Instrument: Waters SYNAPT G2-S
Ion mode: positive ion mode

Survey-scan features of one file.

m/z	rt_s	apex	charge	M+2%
752.219	697	9.9e2	-	-
272.089	699	9.1e2	-	-
604.271	699	8.2e2	-	-
518.167	699	5.4e2	-	-
524.219	699	9.0e2	-	-
867.173	699	8.9e2	-	-
551.249	699	8.1e2	-	-
491.209	699	7.8e2	-	-
163.073	699	4.9e2	-	-
453.180	700	9.6e2	1	-
544.160	700	8.1e2	-	-
560.230	700	7.9e2	-	-
772.337	700	7.7e2	-	-
431.157	700	7.6e2	-	-
631.256	700	7.2e2	-	-
615.197	700	6.9e2	-	-
246.075	700	6.4e2	-	-
505.222	700	6.4e2	-	-
644.265	700	5.7e2	-	-
297.140	700	5.5e2	-	-
505.229	700	9.0e2	-	-
485.196	700	8.9e2	-	-
595.252	700	8.5e2	-	-
507.211	700	7.6e2	-	-
545.213	700	6.6e2	-	-
478.710	700	6.1e2	-	-
278.099	700	5.7e2	-	-
472.163	700	5.7e2	-	-
341.175	700	5.6e2	-	-
155.087	700	5.4e2	-	-
675.309	700	5.2e2	-	-
574.245	700	5.2e2	-	-
128.068	700	5.1e2	-	-
319.167	700	5.0e2	-	-
449.190	700	4.9e2	-	-
502.192	700	7.2e2	-	-
200.088	700	5.6e2	-	-
487.225	700	5.6e2	-	-
289.157	700	5.3e2	-	-
741.363	700	5.2e2	-	-
181.083	700	5.0e2	-	-
374.138	701	8.6e2	-	-
480.215	701	8.4e2	-	-
487.494	701	7.8e2	-	-
258.274	701	7.3e2	-	-
719.315	701	7.1e2	-	-
474.179	701	6.4e2	-	-
232.136	701	5.5e2	-	-
637.811	701	5.3e2	-	-
594.267	701	5.2e2	-	-
670.263	702	8.2e2	1	-
418.145	702	8.0e2	-	-
533.239	702	7.7e2	-	-
621.280	702	6.5e2	-	-
833.393	702	6.2e2	-	-
659.234	702	5.9e2	-	-
375.152	702	5.9e2	-	-
835.228	702	5.7e2	-	-
649.277	702	5.0e2	-	-
522.745	702	5.0e2	-	-
631.267	702	9.0e2	-	-
540.267	702	8.6e2	-	-
279.129	702	5.7e2	-	-
741.292	702	5.4e2	-	-
560.217	702	7.9e2	-	-
261.074	702	6.0e2	-	-
581.281	702	5.9e2	-	-
439.208	702	5.8e2	-	-
124.074	702	5.0e2	-	-
812.412	703	9.7e2	-	-
528.189	703	9.2e2	-	-
523.233	703	8.4e2	-	-
368.174	703	8.3e2	-	-
557.233	703	7.6e2	-	-
551.243	703	7.4e2	-	-
303.083	703	7.1e2	-	-
576.258	703	6.9e2	-	-
622.293	703	6.6e2	-	-
567.270	703	6.2e2	-	-
470.125	703	5.9e2	-	-
785.334	703	5.9e2	-	-
503.208	703	5.8e2	-	-
136.060	703	5.6e2	-	-
363.152	703	5.6e2	-	-
344.110	703	5.5e2	-	-
604.264	703	5.2e2	-	-
433.175	703	5.2e2	-	-
252.118	703	5.2e2	-	-
166.083	703	5.1e2	-	-
364.138	703	1.0e3	-	-
714.294	703	1.0e3	-	-
531.882	703	9.3e2	-	-
539.768	703	9.1e2	-	-
611.303	703	7.4e2	-	-
556.233	703	7.2e2	-	-
610.295	703	5.3e2	-	-
536.155	703	5.1e2	-	-
646.320	704	1.0e3	-	-
566.776	704	7.8e2	-	-
349.322	704	7.6e2	-	-
533.229	704	7.5e2	-	-
883.437	704	7.1e2	-	-
575.287	704	6.9e2	-	-
159.044	704	5.5e2	-	-
615.199	704	6.0e2	-	-
616.251	704	5.5e2	-	-
438.207	704	4.9e2	-	-
462.198	705	8.5e2	-	-
610.800	705	8.5e2	-	-
170.974	705	7.1e2	-	-
447.131	705	5.9e2	-	-
853.158	705	5.5e2	-	-
586.243	705	5.4e2	-	-
560.235	705	9.8e2	-	-
599.224	705	9.1e2	-	-
361.135	705	9.0e2	-	-
812.398	705	8.4e2	-	-
575.789	705	7.2e2	-	-
495.738	705	6.9e2	-	-
156.959	705	6.5e2	-	-
746.342	705	6.1e2	-	-
454.153	705	5.9e2	-	-
494.223	705	5.9e2	-	-
578.242	705	5.6e2	-	-
290.099	705	5.4e2	-	-
613.240	705	5.1e2	-	-
480.208	706	9.0e2	-	-
670.257	706	8.8e2	-	-
303.102	706	8.0e2	-	-
405.163	706	6.1e2	-	-
644.261	706	5.6e2	-	-
702.305	706	4.9e2	-	-
489.180	706	1.1e3	-	-
557.216	706	1.0e3	-	-
452.199	706	9.9e2	-	-
647.298	706	6.8e2	-	-
277.113	706	6.1e2	-	-
839.430	706	6.1e2	-	-
520.229	706	5.6e2	-	-
254.117	706	5.6e2	-	-
686.229	706	5.5e2	-	-
431.154	706	5.4e2	-	-
542.205	706	5.3e2	-	-
394.176	707	8.1e2	-	-
531.877	707	7.1e2	-	-
745.337	707	6.8e2	-	-
876.378	707	6.7e2	-	-
155.087	707	5.2e2	-	-
280.112	709	1.0e3	-	-
812.406	709	7.5e2	-	-
621.273	709	6.1e2	-	-
467.219	712	6.8e2	-	-
560.938	712	6.3e2	-	-
566.912	712	7.1e2	1	-
561.937	712	6.9e2	-	-
617.039	712	6.5e2	-	-
202.176	712	6.0e2	-	-
675.187	712	5.8e2	-	-
559.938	712	9.8e2	-	-
686.183	713	8.7e2	-	-
724.348	713	5.4e2	-	-
180.099	713	9.6e2	-	-
646.316	713	5.2e2	-	-
293.093	714	5.5e2	-	-
511.235	714	6.1e2	-	-
423.191	714	5.5e2	-	-
591.261	714	5.3e2	-	-
491.206	715	8.5e2	-	-
338.156	715	7.9e2	-	-
439.210	715	7.2e2	-	-
352.207	715	6.5e2	-	-
303.086	715	6.1e2	-	-
252.119	715	5.6e2	-	-
722.491	715	5.3e2	-	-
489.177	715	5.3e2	-	-
610.172	715	9.3e2	-	-
648.280	715	8.5e2	-	-
577.249	715	8.4e2	-	-
452.191	715	5.2e2	-	-
467.226	715	9.4e2	-	-
275.100	715	6.2e2	-	-
506.267	715	6.1e2	-	-
485.193	715	5.5e2	-	-
368.172	715	5.4e2	-	-
465.216	715	4.9e2	-	-
410.171	716	5.6e2	-	-
191.069	716	5.0e2	-	-
575.284	716	4.9e2	-	-
643.257	716	8.3e2	-	-
304.156	716	6.5e2	-	-
155.087	716	6.0e2	-	-
524.216	716	9.1e2	-	-
206.991	716	7.7e2	-	-
447.128	716	7.1e2	-	-
599.222	716	7.0e2	-	-
246.073	716	5.8e2	-	-
159.045	716	5.3e2	-	-
297.139	716	5.2e2	-	-
260.089	716	5.0e2	-	-
449.192	716	5.0e2	-	-
